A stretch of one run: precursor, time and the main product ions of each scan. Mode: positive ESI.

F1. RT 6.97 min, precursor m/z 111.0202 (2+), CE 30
	{69.9936, 5.3}
	{77.9986, 1.0}
	{78.9990, 38.6}
	{79.9966, 3.0}
	{83.9968, 11.8}
	{84.9943, 1.3}
	{88.0043, 20.8}
	{89.0017, 2.3}
	{89.5064, 1.0}
	{90.0077, 2.0}
	{90.5070, 100.0}
	{91.0091, 5.6}
	{91.5046, 7.6}
	{98.0000, 2.9}
	{99.5122, 50.9}
	{100.0139, 3.5}
	{100.5097, 4.0}
	{111.0202, 59.2}
	{115.9641, 9.2}
	{117.9594, 1.6}
	{131.5333, 3.7}
	{133.9745, 5.5}
	{138.9802, 7.5}
	{139.9874, 1.8}
	{156.9901, 1.3}

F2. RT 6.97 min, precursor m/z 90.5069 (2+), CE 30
	{44.0495, 100.0}
	{65.0559, 3.5}
	{66.6461, 3.5}
	{72.0808, 5.1}
	{76.1322, 4.1}
	{108.1669, 3.9}
	{138.8863, 3.4}

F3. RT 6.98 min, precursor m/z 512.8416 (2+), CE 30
	{107.0856, 3.5}
	{109.1011, 13.8}
	{121.1014, 4.5}
	{123.1172, 6.3}
	{133.0861, 40.1}
	{137.1325, 3.8}
	{149.1333, 2.8}
	{161.1335, 3.2}
	{177.1122, 13.7}
	{245.2272, 4.2}
	{263.2373, 2.9}
	{307.2632, 34.7}
	{308.2677, 5.8}
	{311.2947, 77.2}
	{312.2979, 16.9}
	{569.3146, 6.1}
	{613.3404, 3.8}
	{701.3932, 100.0}
	{702.3966, 24.5}
	{743.4940, 3.1}
	{745.4197, 83.3}
	{746.4235, 23.3}
	{787.5213, 5.4}
	{831.5427, 8.2}
	{832.5498, 3.8}
	{875.5663, 6.2}
	{1007.6498, 29.2}
	{1008.6507, 13.9}

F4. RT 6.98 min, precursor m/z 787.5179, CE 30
	{86.0964, 1.4}
	{124.9997, 0.5}
	{184.0733, 28.3}
	{185.0768, 2.2}
	{787.5170, 100.0}

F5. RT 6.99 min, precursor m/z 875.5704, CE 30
	{874.5560, 1.6}
	{875.1193, 0.7}
	{875.2120, 0.6}
	{875.5690, 100.0}
	{876.0177, 0.8}

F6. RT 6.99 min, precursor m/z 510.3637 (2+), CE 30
	{107.0857, 5.3}
	{109.1012, 21.9}
	{119.0856, 5.2}
	{121.1015, 8.3}
	{123.1170, 12.0}
	{131.0699, 9.7}
	{133.0860, 100.0}
	{134.0896, 4.2}
	{135.1171, 4.7}
	{137.1330, 5.0}
	{147.1169, 4.4}
	{149.1323, 3.5}
	{151.1481, 4.6}
	{161.1328, 5.4}
	{163.1490, 3.9}
	{165.1652, 2.5}
	{167.1434, 2.5}
	{175.0964, 5.4}
	{177.1121, 29.8}
	{221.1383, 5.6}
	{226.9458, 2.6}
	{245.2266, 8.7}
	{263.2365, 6.6}
	{289.2530, 2.7}
	{307.2631, 82.8}
	{307.3096, 2.6}
	{308.2663, 13.5}
	{309.2778, 2.8}

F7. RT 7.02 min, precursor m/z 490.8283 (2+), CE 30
	{107.0856, 2.6}
	{109.1013, 13.3}
	{121.1012, 4.8}
	{123.1169, 6.4}
	{133.0863, 6.3}
	{133.1013, 3.4}
	{135.1171, 3.6}
	{137.1325, 3.3}
	{147.1172, 2.8}
	{161.1324, 3.1}
	{207.1013, 3.5}
	{245.2270, 4.2}
	{263.2371, 4.3}
	{307.2633, 26.7}
	{308.2672, 4.9}
	{311.2954, 3.2}
	{525.2894, 5.5}
	{569.3195, 3.2}
	{657.3676, 83.1}
	{658.3707, 19.9}
	{701.3933, 100.0}
	{702.3964, 26.1}
	{743.4916, 3.6}
	{787.5157, 5.3}
	{831.5442, 4.5}
	{832.5471, 2.7}
	{963.6240, 47.5}
	{964.6260, 24.1}

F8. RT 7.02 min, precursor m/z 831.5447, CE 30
	{184.0733, 1.0}
	{282.2791, 0.5}
	{650.6429, 1.0}
	{651.6420, 0.6}
	{831.5431, 100.0}

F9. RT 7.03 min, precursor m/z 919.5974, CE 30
	{311.2943, 2.1}
	{312.2976, 0.6}
	{919.5948, 100.0}

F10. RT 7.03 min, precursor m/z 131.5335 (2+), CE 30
	{69.9936, 3.3}
	{78.9990, 11.5}
	{79.9967, 1.5}
	{83.9968, 1.1}
	{86.0965, 29.0}
	{88.0043, 11.5}
	{89.0020, 1.6}
	{90.5070, 72.8}
	{91.0089, 4.5}
	{91.5047, 8.6}
	{99.5122, 56.2}
	{100.0141, 3.0}
	{100.5098, 6.5}
	{111.0202, 100.0}
	{111.5219, 8.9}
	{112.0179, 10.5}
	{115.9640, 2.9}
	{119.5278, 1.3}
	{131.5335, 13.6}
	{133.9748, 2.2}
	{138.9802, 3.3}
	{139.9881, 1.1}

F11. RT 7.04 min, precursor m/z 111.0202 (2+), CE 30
	{69.9936, 6.3}
	{78.5002, 1.0}
	{78.9990, 42.0}
	{79.5009, 1.0}
	{79.9967, 3.2}
	{83.9968, 12.3}
	{88.0043, 25.0}
	{89.0020, 1.8}
	{89.5067, 1.3}
	{90.0079, 1.8}
	{90.5070, 100.0}
	{91.0090, 5.9}
	{91.5045, 6.8}
	{93.0020, 2.1}
	{97.0092, 1.3}
	{97.9997, 3.4}
	{99.5123, 51.9}
	{100.0136, 3.1}
	{100.5100, 4.9}
	{108.5176, 1.2}
	{111.0203, 66.3}
	{115.9641, 10.2}
	{117.9589, 1.3}
	{131.5337, 5.8}
	{133.9747, 4.9}
	{138.9802, 7.9}
	{139.9876, 1.6}
	{156.9914, 1.9}

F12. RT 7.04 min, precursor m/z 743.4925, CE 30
	{184.0734, 2.7}
	{306.2788, 0.7}
	{308.2951, 0.7}
	{329.2473, 0.8}
	{743.4911, 100.0}

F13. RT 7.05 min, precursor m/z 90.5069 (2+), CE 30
	{44.0495, 100.0}
	{51.8877, 3.7}
	{56.5532, 3.8}
	{73.0476, 5.6}
	{97.6098, 4.5}
	{131.7836, 4.1}
	{138.7644, 4.0}
	{143.0719, 4.7}

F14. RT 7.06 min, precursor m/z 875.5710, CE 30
	{875.1241, 0.7}
	{875.2127, 0.6}
	{875.5693, 100.0}
	{876.0181, 0.7}

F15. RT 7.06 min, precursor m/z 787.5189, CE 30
	{86.0965, 1.4}
	{124.9999, 0.6}
	{184.0733, 30.3}
	{185.0768, 2.1}
	{787.5175, 100.0}

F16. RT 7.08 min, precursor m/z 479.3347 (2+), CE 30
	{109.1011, 0.6}
	{161.1329, 0.6}
	{207.1735, 0.6}
	{257.2263, 6.2}
	{329.2480, 1.5}
	{479.3342, 100.0}

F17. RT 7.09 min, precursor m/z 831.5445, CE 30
	{831.1260, 0.6}
	{831.5432, 100.0}
	{831.8693, 0.6}
	{831.9577, 0.7}

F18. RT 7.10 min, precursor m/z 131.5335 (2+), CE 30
	{69.9936, 2.8}
	{78.9990, 11.4}
	{79.9966, 1.3}
	{83.9968, 1.7}
	{86.0965, 28.2}
	{88.0043, 11.8}
	{89.0019, 1.9}
	{90.5070, 71.2}
	{91.0089, 4.4}
	{91.5047, 8.8}
	{99.5122, 55.7}
	{100.0140, 3.7}
	{100.5099, 7.1}
	{111.0202, 100.0}
	{111.5219, 8.6}
	{112.0179, 10.7}
	{115.9641, 2.9}
	{119.5279, 1.2}
	{131.5335, 12.1}
	{133.9747, 2.2}
	{138.9801, 2.9}
	{139.9880, 1.3}

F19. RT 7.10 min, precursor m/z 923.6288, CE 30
	{102.6274, 4.7}
	{923.6270, 100.0}

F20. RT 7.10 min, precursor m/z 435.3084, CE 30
	{161.1321, 0.6}
	{226.9307, 0.6}
	{257.2265, 2.6}
	{435.3081, 100.0}

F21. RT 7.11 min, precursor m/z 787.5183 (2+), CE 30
	{184.0734, 14.9}
	{185.0770, 1.5}
	{789.5240, 100.0}
	{790.5273, 3.0}

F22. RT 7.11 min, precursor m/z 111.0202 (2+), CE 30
	{69.9936, 6.9}
	{78.9990, 42.7}
	{79.9967, 3.8}
	{83.9968, 13.7}
	{88.0043, 21.9}
	{89.0022, 2.4}
	{89.5068, 1.8}
	{90.0084, 2.2}
	{90.5070, 100.0}
	{91.0090, 5.7}
	{91.5047, 9.7}
	{93.0019, 1.7}
	{97.9996, 2.7}
	{99.5122, 47.6}
	{100.0142, 3.4}
	{100.5100, 2.5}
	{111.0202, 60.8}
	{115.9640, 11.1}
	{131.5336, 5.6}
	{133.9746, 5.1}
	{138.9799, 6.7}
	{139.9877, 2.0}
	{156.9905, 1.6}

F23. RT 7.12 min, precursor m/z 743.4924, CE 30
	{184.0734, 0.7}
	{743.4907, 100.0}

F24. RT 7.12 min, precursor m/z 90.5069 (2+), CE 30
	{43.4222, 3.6}
	{44.0495, 100.0}
	{61.3523, 4.0}
	{72.0807, 5.0}
	{157.8246, 4.1}

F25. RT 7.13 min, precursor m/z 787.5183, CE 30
	{184.0733, 5.8}
	{787.5173, 100.0}

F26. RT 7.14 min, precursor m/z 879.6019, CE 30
	{879.1498, 0.7}
	{879.6009, 100.0}
	{879.9611, 0.6}
	{880.0491, 0.7}

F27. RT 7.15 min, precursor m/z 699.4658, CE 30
	{699.1463, 0.7}
	{699.2122, 0.6}
	{699.4652, 100.0}
	{699.7867, 0.7}

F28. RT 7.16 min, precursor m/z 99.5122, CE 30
	{58.0289, 100.0}
	{69.0335, 91.6}
	{83.0853, 63.1}

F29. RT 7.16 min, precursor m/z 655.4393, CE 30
	{282.2802, 0.7}
	{655.4388, 100.0}

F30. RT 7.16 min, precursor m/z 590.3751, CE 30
	{174.0909, 7.9}
	{188.1068, 21.4}
	{235.0962, 12.0}
	{280.0968, 12.8}
	{294.1124, 36.7}
	{295.1201, 76.1}
	{308.1280, 100.0}
	{309.1359, 11.9}
	{322.1433, 16.5}
	{336.1583, 9.3}
	{350.1746, 18.1}
	{364.1905, 15.2}
	{378.2061, 16.9}
	{392.2217, 22.3}
	{406.2375, 21.7}
	{420.2527, 21.2}
	{434.2686, 19.4}
	{448.2842, 16.5}
	{462.2994, 19.2}
	{476.3154, 18.4}
	{490.3310, 16.4}
	{504.3466, 16.1}
	{518.3632, 16.7}
	{532.3774, 14.6}
	{546.3934, 11.1}
	{558.4291, 8.9}
	{574.4263, 36.9}
	{575.4329, 38.6}

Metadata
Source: Lacticaseibacillus casei
Instrument: Thermo Orbitrap Exploris 120
Material: bacterial cells
Time: 2 hours
Method: positive ion mode, reversed phase
Genotype: wild type
Treatment: hydrogen peroxide oxidative stress
Dose: 1.5 mM
Medium: MRS
Dataset: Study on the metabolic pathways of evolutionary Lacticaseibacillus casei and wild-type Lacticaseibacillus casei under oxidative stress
